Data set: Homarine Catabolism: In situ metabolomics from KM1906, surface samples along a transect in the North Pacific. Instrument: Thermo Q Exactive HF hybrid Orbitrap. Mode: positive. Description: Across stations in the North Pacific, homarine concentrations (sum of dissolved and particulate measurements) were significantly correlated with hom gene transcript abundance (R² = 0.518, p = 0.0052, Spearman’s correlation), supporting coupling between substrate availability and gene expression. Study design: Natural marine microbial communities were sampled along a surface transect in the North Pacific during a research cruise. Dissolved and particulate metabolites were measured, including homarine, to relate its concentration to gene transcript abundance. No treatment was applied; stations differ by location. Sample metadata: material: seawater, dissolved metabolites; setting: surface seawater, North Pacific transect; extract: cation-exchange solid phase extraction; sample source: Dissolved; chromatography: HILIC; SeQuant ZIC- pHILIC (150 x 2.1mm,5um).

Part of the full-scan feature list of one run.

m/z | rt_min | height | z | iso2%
230.085 | 5.21 | 2.1e4 | - | -
208.935 | 5.21 | 1.8e4 | - | -
416.374 | 5.21 | 1.8e4 | - | -
169.122 | 5.21 | 1.6e4 | - | -
217.061 | 5.21 | 1.6e4 | - | -
208.919 | 5.21 | 1.5e4 | - | -
394.353 | 5.21 | 1.5e4 | - | -
200.128 | 5.23 | 2.8e4 | - | -
123.117 | 5.23 | 2.0e4 | - | -
115.076 | 5.23 | 1.9e4 | - | -
134.118 | 5.23 | 1.9e4 | - | -
91.124 | 5.23 | 1.8e4 | - | -
163.108 | 5.23 | 1.6e4 | - | -
193.095 | 5.23 | 1.4e4 | - | -
154.119 | 5.24 | 7.4e4 | - | -
93.041 | 5.24 | 5.8e4 | - | -
239.096 | 5.24 | 2.2e4 | - | -
246.134 | 5.24 | 1.7e4 | - | -
222.113 | 5.24 | 1.5e4 | - | -
220.133 | 5.26 | 6.7e4 | - | -
340.268 | 5.26 | 6.2e4 | - | -
191.111 | 5.26 | 3.0e4 | - | -
213.160 | 5.26 | 2.6e4 | - | -
356.280 | 5.26 | 2.0e4 | - | -
570.844 | 5.26 | 1.8e4 | - | -
170.118 | 5.26 | 1.7e4 | - | -
277.922 | 5.27 | 5.0e4 | - | -
128.071 | 5.27 | 3.7e4 | - | -
399.109 | 5.29 | 4.3e4 | - | -
225.135 | 5.29 | 3.0e4 | - | -
409.052 | 5.29 | 2.7e4 | - | -
228.123 | 5.29 | 2.0e4 | - | -
302.306 | 5.29 | 2.0e4 | - | -
425.267 | 5.29 | 2.0e4 | - | -
157.097 | 5.29 | 1.7e4 | - | -
84.045 | 5.29 | 1.6e4 | - | -
288.113 | 5.30 | 2.6e4 | - | -
300.998 | 5.32 | 4.4e4 | - | -
198.128 | 5.32 | 3.1e4 | - | -
427.109 | 5.32 | 2.8e4 | - | -
117.103 | 5.32 | 2.4e4 | - | -
165.139 | 5.32 | 2.0e4 | - | -
575.947 | 5.32 | 1.6e4 | - | -
112.112 | 5.32 | 1.5e4 | - | -
424.264 | 5.34 | 5.6e4 | - | -
357.099 | 5.34 | 3.5e4 | - | -
536.166 | 5.34 | 3.0e4 | - | -
161.092 | 5.34 | 2.1e4 | - | -
213.065 | 5.34 | 1.7e4 | - | -
136.051 | 5.35 | 2.5e4 | - | -
141.162 | 5.35 | 2.4e4 | - | -
358.234 | 5.35 | 2.3e4 | - | -
139.112 | 5.35 | 1.6e4 | - | -
192.945 | 5.37 | 5.9e4 | - | -
143.081 | 5.37 | 4.2e4 | - | -
124.039 | 5.37 | 3.9e4 | - | -
183.169 | 5.37 | 2.7e4 | - | -
150.027 | 5.37 | 2.5e4 | - | -
193.134 | 5.37 | 2.5e4 | - | -
156.991 | 5.37 | 2.5e4 | - | -
371.327 | 5.37 | 1.9e4 | - | -
288.290 | 5.38 | 3.8e4 | - | -
105.045 | 5.38 | 2.8e4 | - | -
209.013 | 5.38 | 2.2e4 | - | -
137.108 | 5.38 | 2.2e4 | - | -
432.239 | 5.38 | 2.1e4 | - | -
249.185 | 5.38 | 1.4e4 | - | -
182.109 | 5.40 | 4.6e4 | - | -
420.332 | 5.40 | 4.3e4 | - | -
178.986 | 5.40 | 3.7e4 | - | -
404.032 | 5.40 | 3.6e4 | - | -
151.091 | 5.40 | 3.4e4 | - | -
324.217 | 5.40 | 3.1e4 | - | -
391.961 | 5.40 | 2.7e4 | - | -
288.253 | 5.40 | 2.2e4 | - | -
319.055 | 5.41 | 5.3e4 | - | -
251.985 | 5.41 | 2.2e4 | - | -
396.917 | 5.41 | 2.1e4 | - | -
131.162 | 5.43 | 2.9e4 | - | -
680.480 | 5.43 | 2.6e4 | - | -
136.101 | 5.43 | 2.1e4 | - | -
358.201 | 5.44 | 6.4e4 | - | -
180.096 | 5.44 | 4.3e4 | - | -
229.073 | 5.44 | 3.6e4 | - | -
278.212 | 5.44 | 2.2e4 | - | -
251.223 | 5.44 | 1.8e4 | - | -
102.128 | 5.46 | 6.8e4 | - | -
133.084 | 5.46 | 4.4e4 | - | -
97.051 | 5.46 | 2.8e4 | - | -
339.088 | 5.46 | 2.7e4 | - | -
160.097 | 5.46 | 2.1e4 | - | -
428.276 | 5.46 | 1.8e4 | - | -
148.993 | 5.47 | 4.8e4 | - | -
151.097 | 5.49 | 2.1e4 | - | -
147.084 | 5.50 | 3.0e4 | - | -
336.326 | 5.52 | 5.3e4 | - | -
342.107 | 5.52 | 4.9e4 | - | -
227.283 | 5.52 | 4.1e4 | - | -
140.639 | 5.53 | 5.0e4 | - | -
141.510 | 5.53 | 4.9e4 | - | -
